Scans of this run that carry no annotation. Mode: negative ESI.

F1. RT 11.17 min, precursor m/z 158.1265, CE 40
78.9590: 999 / 79.9632: 66 / 80.9632: 176 / 158.1267: 94

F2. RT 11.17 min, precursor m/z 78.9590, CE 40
78.9590: 999

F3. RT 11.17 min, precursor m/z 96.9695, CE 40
78.9590: 999 / 79.9573: 240 / 80.9633: 47

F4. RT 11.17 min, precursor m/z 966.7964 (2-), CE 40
156.9460: 452 / 174.9566: 999 / 350.9205: 440 / 526.8847: 248 / 702.8496: 60

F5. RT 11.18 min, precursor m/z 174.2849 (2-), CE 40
78.9589: 306 / 156.9458: 999

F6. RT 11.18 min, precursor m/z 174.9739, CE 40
78.9590: 441 / 156.9460: 999

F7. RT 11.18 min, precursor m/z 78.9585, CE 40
78.9590: 999

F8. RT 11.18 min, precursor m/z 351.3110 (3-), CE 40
78.9588: 89 / 156.9460: 594 / 174.9566: 999

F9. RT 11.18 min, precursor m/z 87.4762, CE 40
78.9590: 999

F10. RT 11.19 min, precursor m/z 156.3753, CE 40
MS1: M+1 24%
78.9589: 999

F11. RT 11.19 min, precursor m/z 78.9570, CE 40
78.9590: 999

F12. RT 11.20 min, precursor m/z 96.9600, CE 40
78.9590: 147 / 79.9574: 38 / 80.9629: 6 / 96.9600: 999

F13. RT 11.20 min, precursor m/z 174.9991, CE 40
78.9590: 436 / 156.9460: 999

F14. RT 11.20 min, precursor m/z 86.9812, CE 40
78.9590: 999

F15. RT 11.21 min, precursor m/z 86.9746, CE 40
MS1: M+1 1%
78.9590: 999

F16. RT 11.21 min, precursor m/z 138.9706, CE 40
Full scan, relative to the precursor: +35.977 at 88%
62.9640: 235 / 78.9590: 195 / 79.9574: 439 / 94.9808: 999 / 109.0250: 167 / 110.9406: 66
138.9706: 366

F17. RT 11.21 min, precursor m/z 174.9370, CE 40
78.9590: 448 / 156.9460: 999

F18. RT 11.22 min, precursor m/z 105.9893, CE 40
59.9963: 999 / 78.9590: 629 / 105.9893: 129

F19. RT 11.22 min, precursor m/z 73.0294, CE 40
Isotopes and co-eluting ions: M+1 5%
72.9929: 18 / 73.0294: 999

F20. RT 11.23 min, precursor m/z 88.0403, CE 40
76.9796: 32 / 78.9590: 999 / 80.9632: 933 / 88.0404: 153

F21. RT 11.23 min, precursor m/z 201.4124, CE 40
51.0721: 26 / 78.9590: 999 / 123.0285: 35 / 156.9461: 268 / 160.0084: 28

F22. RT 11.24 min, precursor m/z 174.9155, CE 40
78.9589: 447 / 156.9460: 999

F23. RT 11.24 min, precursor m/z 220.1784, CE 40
55.0361: 10 / 78.9589: 57 / 101.0713: 9 / 148.0531: 80 / 156.9468: 13 / 177.1289: 12
205.1232: 287 / 205.1448: 19 / 210.2161: 10 / 210.7860: 10 / 220.1785: 999

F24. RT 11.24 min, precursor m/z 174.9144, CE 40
78.9590: 451 / 156.9460: 999

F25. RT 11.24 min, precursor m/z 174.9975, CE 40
78.9590: 410 / 156.9460: 999

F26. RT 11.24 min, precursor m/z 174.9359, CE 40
78.9590: 419 / 156.9460: 999

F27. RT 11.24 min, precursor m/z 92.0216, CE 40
59.9669: 55 / 60.9665: 66 / 74.9907: 264 / 75.9902: 999 / 75.9943: 157 / 92.0209: 155

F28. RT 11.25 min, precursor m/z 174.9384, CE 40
78.9590: 420 / 156.9460: 999

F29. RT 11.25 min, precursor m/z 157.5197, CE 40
78.9590: 999 / 79.9631: 25

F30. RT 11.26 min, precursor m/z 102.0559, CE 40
50.0076: 97 / 73.0291: 354 / 102.0556: 999

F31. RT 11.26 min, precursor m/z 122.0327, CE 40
66.0347: 325 / 78.9589: 225 / 94.0295: 999 / 94.0377: 415 / 122.0332: 760

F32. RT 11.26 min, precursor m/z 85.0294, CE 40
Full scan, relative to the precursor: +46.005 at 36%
57.0344: 76 / 70.9172: 56 / 85.0294: 999

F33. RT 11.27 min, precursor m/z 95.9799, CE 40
77.9695: 502 / 78.9590: 999 / 79.9632: 36 / 95.9801: 183

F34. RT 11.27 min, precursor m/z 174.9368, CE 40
78.9590: 445 / 156.9460: 999

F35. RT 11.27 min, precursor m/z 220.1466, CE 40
55.0363: 10 / 78.9589: 106 / 148.0533: 70 / 205.1234: 278 / 220.1471: 999

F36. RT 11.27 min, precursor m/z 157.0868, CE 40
78.9590: 999

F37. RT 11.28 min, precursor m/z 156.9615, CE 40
78.9590: 999

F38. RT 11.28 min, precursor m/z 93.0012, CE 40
65.0396: 226 / 73.0115: 424 / 74.9907: 999 / 76.9876: 517 / 93.0015: 353

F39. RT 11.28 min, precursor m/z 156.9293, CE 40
78.9590: 999

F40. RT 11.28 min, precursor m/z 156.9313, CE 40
78.9590: 999

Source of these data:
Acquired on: Thermo Q Exactive HF-X Orbitrap
Sample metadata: method: data-dependent MS/MS, negative mode; run type: pooled QC; chromatography: HILIC; SeQuant ZIC- pHILIC (150 x 2.1mm,5um); material: Brain
Data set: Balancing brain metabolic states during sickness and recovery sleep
